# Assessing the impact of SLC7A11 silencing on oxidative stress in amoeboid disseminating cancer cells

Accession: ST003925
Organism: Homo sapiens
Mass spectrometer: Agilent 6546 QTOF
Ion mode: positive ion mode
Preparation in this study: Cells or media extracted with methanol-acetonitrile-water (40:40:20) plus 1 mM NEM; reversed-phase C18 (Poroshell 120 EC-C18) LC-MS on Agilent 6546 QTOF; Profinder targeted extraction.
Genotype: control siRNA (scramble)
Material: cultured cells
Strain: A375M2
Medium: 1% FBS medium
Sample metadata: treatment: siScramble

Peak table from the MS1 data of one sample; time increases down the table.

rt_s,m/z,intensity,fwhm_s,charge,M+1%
1110,429.187,4.8e3,13,-,-
1111,384.345,2.1e4,8,1,22
1111,223.110,9.3e3,7,-,-
1111,324.361,5.3e3,5,-,-
1111,340.183,4.9e3,6,-,-
1113,326.658,1.3e4,4,1,24
1113,326.679,1.2e4,4,2,20
1113,326.700,8.8e3,4,-,-
1113,326.721,7.7e3,4,-,-
1113,345.182,5.1e3,6,-,-
1113,326.975,4.8e3,4,-,-
1114,609.333,1.8e4,8,1,31
1114,590.319,7.5e3,7,1,35
1114,327.085,4.6e3,4,-,-
1115,495.217,6.0e3,5,-,-
1116,429.164,5.6e3,7,-,-
1117,353.134,1.3e4,5,-,-
1117,482.255,7.0e3,52,-,-
1117,548.293,4.9e3,24,-,-
1118,528.306,1.1e4,6,1,32
1118,354.283,8.1e3,6,-,-
1118,599.234,6.8e3,5,-,-
1118,313.180,6.1e3,8,-,-
1118,572.268,6.0e3,6,1,32
1118,346.344,4.8e3,4,-,-
1119,550.287,1.1e4,7,1,46
1119,807.550,4.7e3,30,-,-
1120,209.152,1.4e4,6,-,-
1120,302.143,1.2e4,26,1,27
1120,340.392,8.3e3,5,-,-
1120,432.240,5.2e3,22,-,-
1120,573.167,4.7e3,5,-,-
1121,355.149,4.5e3,49,-,-
1122,283.262,2.0e4,5,1,31
1123,280.161,5.5e3,55,-,-
1123,437.343,5.2e3,33,-,-
1123,482.320,5.1e3,8,-,-
1123,365.264,4.9e3,26,-,-
1123,320.329,4.7e3,5,-,-
1124,150.026,2.2e4,54,1,13
1124,804.599,1.5e4,7,-,-
1124,945.665,1.0e4,56,-,-
1124,309.324,5.4e3,6,-,-
1124,504.303,4.9e3,9,-,-
1124,205.157,4.7e3,11,-,-
1125,121.028,1.6e4,33,1,10
1125,566.318,7.4e3,6,1,34
1125,1068.801,6.5e3,11,-,-
1125,544.337,5.3e3,9,-,-
1125,798.582,5.2e3,31,-,-
1126,226.950,1.0e4,99,-,-
1126,299.218,6.9e3,7,-,-
1126,516.416,4.5e3,19,-,-
1126,1051.807,4.4e3,24,-,-
1127,570.382,5.1e3,20,-,-
1127,540.403,4.4e3,12,-,-
1128,381.144,1.2e4,7,1,37
1128,333.313,6.7e3,47,-,-
1128,222.147,5.9e3,6,-,-
1128,913.521,4.8e3,5,-,-
1128,430.911,4.4e3,49,-,-
1129,481.252,2.1e4,52,-,-
1129,755.388,1.4e4,5,1,42
1129,416.273,1.3e4,35,-,-
1129,381.086,1.2e4,6,1,30
1129,879.515,1.1e4,5,1,55
1129,189.015,6.2e3,29,-,-
1129,261.088,5.8e3,5,-,-
1129,897.522,5.7e3,6,-,-
1130,247.072,1.7e4,6,-,-
1130,895.509,8.6e3,7,1,59
1130,343.131,7.6e3,7,-,-
1130,442.387,7.3e3,4,-,-
1130,358.348,6.6e3,21,-,-
1131,105.033,1.0e4,7,-,-
1131,581.253,7.0e3,7,-,-
1131,121.038,5.4e3,38,-,-
1132,340.392,2.0e4,5,1,26
1132,367.128,1.9e4,6,1,29
1132,436.340,1.6e4,35,-,-
1132,397.139,1.1e4,6,1,40
1132,104.106,9.3e3,19,-,-
1132,757.400,9.0e3,6,1,59
1132,542.318,4.8e3,11,-,-
1132,810.585,4.4e3,42,-,-
1134,544.297,5.8e3,14,-,-
1134,487.226,4.7e3,15,-,-
1134,511.248,4.7e3,31,-,-
1135,547.248,1.0e4,4,-,-
1135,369.382,8.0e3,14,-,-
1135,387.089,6.7e3,5,-,-
1135,542.437,5.3e3,5,-,-
1135,520.337,4.4e3,11,-,-
1135,413.232,4.3e3,12,-,-
1136,569.381,9.6e3,10,-,-
1136,666.236,9.4e3,6,-,-
1136,119.085,9.0e3,6,-,-
1136,901.510,6.7e3,6,1,66
1136,481.401,6.6e3,8,-,-
1136,885.519,6.6e3,6,1,87
1136,533.224,5.7e3,5,-,-
1136,519.347,5.6e3,8,1,55
1136,734.223,4.9e3,7,1,38
1137,347.181,1.8e4,7,-,-
1137,268.298,1.1e4,4,-,-
1139,251.124,7.5e3,6,-,-
1139,504.278,7.2e3,8,1,43
1140,475.322,1.6e4,8,1,23
1140,457.151,9.2e3,6,-,-
1140,435.169,5.8e3,6,-,-
1140,1052.803,5.8e3,7,-,-
1140,337.118,5.3e3,7,-,-
1140,329.171,5.2e3,6,-,-
1141,437.212,7.2e3,8,1,35
1141,470.367,5.1e3,6,-,-
1141,263.200,4.4e3,9,-,-
1141,930.682,4.3e3,23,-,-
1142,431.246,5.8e3,14,-,-
1143,426.340,7.5e3,8,1,27
1143,451.191,5.1e3,4,-,-
1144,659.256,6.1e3,5,-,-
1144,409.235,5.8e3,5,-,-
1145,241.176,9.7e3,6,-,-
1145,382.314,8.3e3,6,-,-
1145,365.287,6.8e3,7,-,-
1145,200.200,6.6e3,6,-,-
1145,472.227,6.3e3,6,-,-
1145,388.359,6.1e3,34,-,-
1146,354.407,1.8e4,4,-,-
1146,255.192,1.0e4,7,-,-
1146,539.317,7.1e3,7,-,-
1146,806.568,5.4e3,13,-,-
1147,321.261,6.9e3,7,-,-
1147,778.210,5.5e3,6,-,-
1147,513.339,4.9e3,17,-,-
1148,642.235,1.2e4,7,1,33
1148,1081.545,1.1e4,4,1,54
1148,710.223,1.1e4,6,-,-
1148,428.371,8.2e3,10,1,43
1148,1059.563,7.2e3,4,1,79
1148,1103.525,6.9e3,4,-,-
1148,510.228,5.2e3,4,-,-
1148,914.186,4.8e3,5,-,-
1149,691.259,5.1e3,4,-,-
1149,846.197,4.9e3,7,-,-
1149,611.242,4.7e3,4,-,-
1150,351.176,1.9e4,15,1,22
1150,596.331,1.8e4,7,1,40
1150,439.228,1.3e4,15,1,39
1150,322.199,5.8e3,9,-,-
1150,713.336,4.8e3,9,1,46
1151,571.371,6.3e3,9,-,-
1151,400.392,4.9e3,13,-,-
1152,412.376,1.8e4,5,-,-
1152,592.335,5.6e3,9,1,35
1152,540.352,4.3e3,16,-,-
1152,199.110,4.3e3,4,-,-
1153,591.403,5.1e3,15,-,-
1153,679.428,5.0e3,6,-,-
1154,465.244,1.1e4,6,-,-
1154,1053.812,6.0e3,12,-,-
1154,621.378,4.4e3,11,-,-
1155,409.217,6.9e3,6,-,-
1155,353.191,5.1e3,14,-,-
1155,363.176,4.7e3,5,-,-
1155,528.266,4.6e3,4,-,-
1156,451.228,2.2e4,5,1,27
1156,497.220,9.9e3,6,-,-
1156,843.364,5.5e3,7,-,-
1157,735.441,5.3e3,5,-,-
1158,830.567,4.8e3,11,-,-
1159,717.430,1.7e4,6,1,41
1159,305.173,1.4e4,12,1,30
1159,381.144,8.8e3,11,1,38
1159,343.129,7.4e3,14,-,-
1159,157.100,6.3e3,10,-,-
1159,837.340,5.4e3,5,1,60
1159,809.602,4.8e3,6,1,68
1160,273.147,2.2e4,6,1,20
1160,741.409,1.5e4,5,1,56
1160,185.131,7.6e3,7,-,-
1161,209.095,2.2e4,5,1,20
1161,865.536,1.4e4,5,1,56
1161,243.134,1.1e4,6,-,-
1161,621.373,6.3e3,55,-,-
1161,881.534,6.3e3,5,1,62
1161,866.550,5.9e3,7,-,-
1161,367.108,4.5e3,5,-,-
1161,105.069,4.4e3,8,-,-
1161,509.432,4.4e3,11,-,-
1161,520.261,4.3e3,58,-,-
1162,793.315,7.3e3,6,1,51
1163,102.127,5.2e3,72,-,-
1163,851.551,5.0e3,23,-,-
1163,530.318,5.0e3,18,-,-
1164,143.085,2.0e4,8,-,-
1164,199.110,1.9e4,7,1,17
1164,128.061,1.1e4,7,-,-
1164,245.152,9.6e3,16,-,-
1164,231.136,7.3e3,6,-,-
